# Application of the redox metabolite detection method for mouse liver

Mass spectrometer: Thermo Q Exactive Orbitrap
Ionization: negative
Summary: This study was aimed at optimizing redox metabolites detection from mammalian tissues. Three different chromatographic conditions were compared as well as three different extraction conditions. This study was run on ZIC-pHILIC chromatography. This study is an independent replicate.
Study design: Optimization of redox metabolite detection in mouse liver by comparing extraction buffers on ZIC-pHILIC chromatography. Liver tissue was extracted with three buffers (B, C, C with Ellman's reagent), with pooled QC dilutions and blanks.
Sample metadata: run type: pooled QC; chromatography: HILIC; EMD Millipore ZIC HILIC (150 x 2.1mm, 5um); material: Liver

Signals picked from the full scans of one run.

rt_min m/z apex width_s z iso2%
8.60 71.014 9.1e5 7 - -
8.60 195.058 5.4e5 13 - -
8.60 195.042 5.4e5 15 - -
8.65 101.024 1.2e6 6 - -
8.65 143.108 7.6e5 6 - -
8.65 400.099 6.6e5 9 - -
8.67 398.099 1.2e6 10 - -
8.68 91.022 9.3e5 7 - -
8.68 177.041 6.8e5 16 1 -
8.70 195.051 9.7e7 18 1 1
8.70 399.096 4.7e6 10 - -
8.70 118.051 5.3e5 16 - -
8.70 369.085 4.2e5 10 1 -
8.72 383.101 8.9e6 14 1 3
8.72 382.105 2.3e6 14 - -
8.73 165.041 2.8e6 16 1 1
8.73 353.090 4.7e5 13 1 -
8.75 143.035 6.5e5 15 - -
8.75 331.555 5.1e5 13 2 -
8.77 367.106 2.1e6 21 1 3
8.77 353.054 1.1e6 15 - -
8.77 366.110 6.1e5 21 - -
8.78 394.966 7.5e6 6 1 8
8.78 154.062 5.1e6 13 1 -
8.78 288.120 1.8e6 12 1 2
8.78 179.056 1.6e6 33 1 -
8.78 664.120 1.1e6 13 1 6
8.78 115.004 8.8e5 4 - -
8.78 306.985 5.6e5 4 1 6
8.80 89.024 3.0e6 28 - -
8.80 113.024 2.6e6 15 - -
8.80 101.024 1.6e6 28 1 -
8.80 71.014 1.3e6 10 - -
8.80 161.046 7.5e5 40 1 -
8.80 87.009 7.3e5 16 - -
8.80 362.078 6.6e5 8 - -
8.82 371.084 3.7e6 9 1 -
8.82 363.074 2.4e6 9 1 3
8.82 94.981 3.2e6 18 - -
8.82 143.035 6.3e5 22 - -
8.85 379.069 2.2e6 10 1 -
8.85 119.035 7.1e5 27 - -
8.85 378.073 5.5e5 12 - -
8.87 367.052 1.7e6 17 1 4
8.87 157.124 7.6e5 147 - -
8.90 115.004 7.1e6 7 - -
8.92 88.040 1.5e6 10 - -
8.92 175.015 1.5e6 18 - -
8.92 175.014 7.2e5 7 - -
8.95 359.043 9.1e6 25 1 -
8.95 358.047 2.4e6 24 - -
8.95 129.019 1.5e6 73 - -
8.95 115.076 5.3e5 144 - -
8.97 394.965 6.9e6 3 1 8
8.97 306.985 4.2e5 3 - -
8.97 113.024 3.2e6 16 - -
8.97 175.017 2.8e6 9 - -
8.97 71.014 1.4e6 9 - -
8.97 373.039 6.7e5 18 1 74
8.97 85.030 6.2e5 40 - -
8.97 125.018 4.2e5 19 - -
8.99 318.096 5.5e5 15 1 -
9.00 94.981 2.7e6 22 - -
9.00 171.007 1.0e6 15 - -
9.00 432.128 4.2e5 11 - -
9.02 322.022 5.0e5 25 - -
9.02 351.057 9.5e6 22 1 -
9.02 174.017 3.5e6 24 - -
9.02 111.009 5.3e5 43 - -
9.02 175.040 5.0e5 13 - -
9.02 131.035 4.2e5 33 - -
9.05 394.966 4.3e7 3 1 8
9.05 346.056 2.1e7 15 - -
9.05 115.004 1.3e7 18 1 1
9.05 177.029 5.4e6 21 - -
9.05 175.017 3.4e6 13 - -
9.05 306.986 3.0e6 3 1 8
9.05 87.009 2.1e6 13 - -
9.05 153.997 2.0e6 6 - -
9.05 570.998 1.6e6 3 1 -
9.05 257.981 1.4e6 4 1 19
9.05 71.014 1.2e6 10 - -
9.05 99.009 5.3e5 28 - -
9.05 175.087 4.5e5 15 - -
9.05 174.963 4.5e5 16 - -
9.07 522.088 3.8e6 12 - -
9.07 471.071 2.8e6 13 - -
9.07 134.047 4.4e5 16 - -
9.09 347.060 2.1e6 15 - -
9.10 175.025 4.3e8 21 1 -
9.10 523.091 6.9e5 13 - -
9.10 127.004 5.4e5 19 - -
9.10 178.032 4.9e5 16 - -
9.12 124.007 7.3e7 12 1 4
9.12 300.040 8.4e6 15 1 4
9.12 89.024 2.4e6 9 - -
9.12 91.022 1.1e6 31 - -
9.12 362.037 9.1e5 17 1 -
9.12 472.074 4.6e5 12 - -
9.14 186.004 2.7e6 19 - -
